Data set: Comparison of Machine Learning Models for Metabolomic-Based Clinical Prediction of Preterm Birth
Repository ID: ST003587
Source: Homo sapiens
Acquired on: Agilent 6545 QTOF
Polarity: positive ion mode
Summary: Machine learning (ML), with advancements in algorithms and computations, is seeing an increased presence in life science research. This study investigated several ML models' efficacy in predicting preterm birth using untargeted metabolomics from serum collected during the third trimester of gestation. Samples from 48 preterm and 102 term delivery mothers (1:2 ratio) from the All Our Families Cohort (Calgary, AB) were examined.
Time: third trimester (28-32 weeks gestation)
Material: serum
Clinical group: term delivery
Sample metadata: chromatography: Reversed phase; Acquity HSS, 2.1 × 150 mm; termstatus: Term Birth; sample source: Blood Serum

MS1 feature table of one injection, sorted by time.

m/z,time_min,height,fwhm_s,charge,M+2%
473.144,8.64,6.2e2,9,-,-
307.187,8.64,5.0e2,8,-,-
195.583,8.64,1.4e3,4,-,-
265.140,8.64,6.6e2,4,-,-
519.312,8.64,5.5e2,9,-,-
451.163,8.64,4.9e2,9,-,-
332.315,8.65,1.3e3,4,-,-
593.869,8.65,9.3e2,10,-,-
277.140,8.65,7.7e2,5,-,-
252.123,8.65,6.8e2,5,-,-
119.086,8.65,7.2e2,4,-,-
272.294,8.66,7.9e2,4,-,-
165.572,8.66,7.8e2,4,-,-
98.984,8.66,5.5e2,6,-,-
329.003,8.66,5.5e2,5,-,-
513.312,8.66,5.4e2,12,-,-
447.775,8.66,5.3e2,13,-,-
251.163,8.66,2.8e3,4,1,-
348.988,8.66,1.9e3,5,-,-
523.300,8.66,1.4e3,3,1,-
135.080,8.66,1.1e3,3,-,-
261.146,8.66,9.0e2,4,-,-
217.120,8.66,6.5e2,5,-,-
317.135,8.66,6.1e2,4,-,-
107.086,8.66,5.5e2,5,-,-
352.983,8.66,5.4e2,4,-,-
350.986,8.67,1.8e3,5,-,-
289.176,8.67,1.1e3,4,-,-
469.286,8.67,1.0e3,12,-,-
327.006,8.67,5.4e2,6,-,-
417.223,8.68,1.6e3,4,1,-
239.125,8.68,1.2e3,4,-,-
212.201,8.68,5.7e2,3,-,-
408.206,8.68,5.6e2,6,-,-
373.254,8.68,2.5e3,6,1,-
571.354,8.68,1.4e3,13,2,-
339.213,8.68,6.6e2,4,-,-
258.279,8.68,5.9e2,6,-,-
269.171,8.69,5.7e2,4,-,-
345.202,8.70,3.2e3,4,1,-
407.202,8.70,2.7e3,6,-,-
447.272,8.70,1.2e3,15,-,-
327.155,8.70,6.7e2,4,-,-
184.591,8.70,1.9e3,4,-,-
337.197,8.70,1.3e3,5,-,-
271.189,8.70,1.3e3,4,-,-
334.258,8.70,1.3e3,4,-,-
373.152,8.70,7.0e2,4,-,-
241.074,8.70,5.7e2,4,-,-
257.174,8.71,1.7e3,4,-,-
200.106,8.71,1.6e3,4,2,-
517.275,8.71,1.4e3,3,1,-
164.077,8.71,1.1e3,4,-,-
301.251,8.71,5.4e2,3,-,-
469.788,8.71,5.2e2,15,-,-
343.246,8.72,3.2e3,4,1,-
549.342,8.72,1.6e3,11,1,-
475.286,8.72,5.7e2,9,-,-
371.325,8.72,5.6e2,4,-,-
361.257,8.73,3.2e3,3,1,-
425.260,8.73,1.4e3,13,-,-
330.298,8.73,1.1e3,5,-,-
363.176,8.74,1.7e3,5,1,-
549.842,8.74,8.9e2,12,2,-
527.829,8.74,8.6e2,11,-,-
425.762,8.74,6.5e2,14,-,-
294.205,8.74,5.4e2,5,-,-
324.216,8.74,5.2e2,4,-,-
315.155,8.75,7.1e2,5,-,-
403.247,8.76,1.9e3,13,2,-
235.166,8.76,1.2e3,5,-,-
783.504,8.76,5.2e2,12,-,-
309.159,8.77,2.8e3,4,1,-
527.328,8.77,1.6e3,12,-,-
379.171,8.77,8.2e2,5,-,-
381.234,8.77,1.7e3,12,-,-
237.145,8.78,5.8e2,6,-,-
279.155,8.79,1.0e3,7,-,-
452.187,8.79,6.3e2,8,-,-
329.228,8.80,2.7e3,6,1,-
505.315,8.80,1.4e3,11,2,-
739.479,8.80,1.0e3,12,1,-
495.965,8.80,5.4e2,11,3,-
696.456,8.80,6.7e2,11,-,-
381.736,8.80,6.3e2,14,-,-
224.603,8.81,1.3e3,4,2,-
370.230,8.81,5.3e2,4,-,-
414.282,8.81,6.0e2,5,-,-
468.306,8.82,8.1e2,5,-,-
386.252,8.82,7.5e2,4,-,-
283.129,8.82,1.3e3,4,-,-
351.214,8.82,6.5e2,6,-,-
407.182,8.82,5.3e2,4,-,-
412.319,8.84,2.6e3,5,1,-
163.585,8.84,1.8e3,4,2,-
453.244,8.84,1.3e3,3,-,-
331.141,8.84,8.7e2,4,-,-
431.260,8.84,7.9e2,5,-,-
269.171,8.84,5.7e2,5,-,-
777.392,8.85,2.0e3,3,1,-
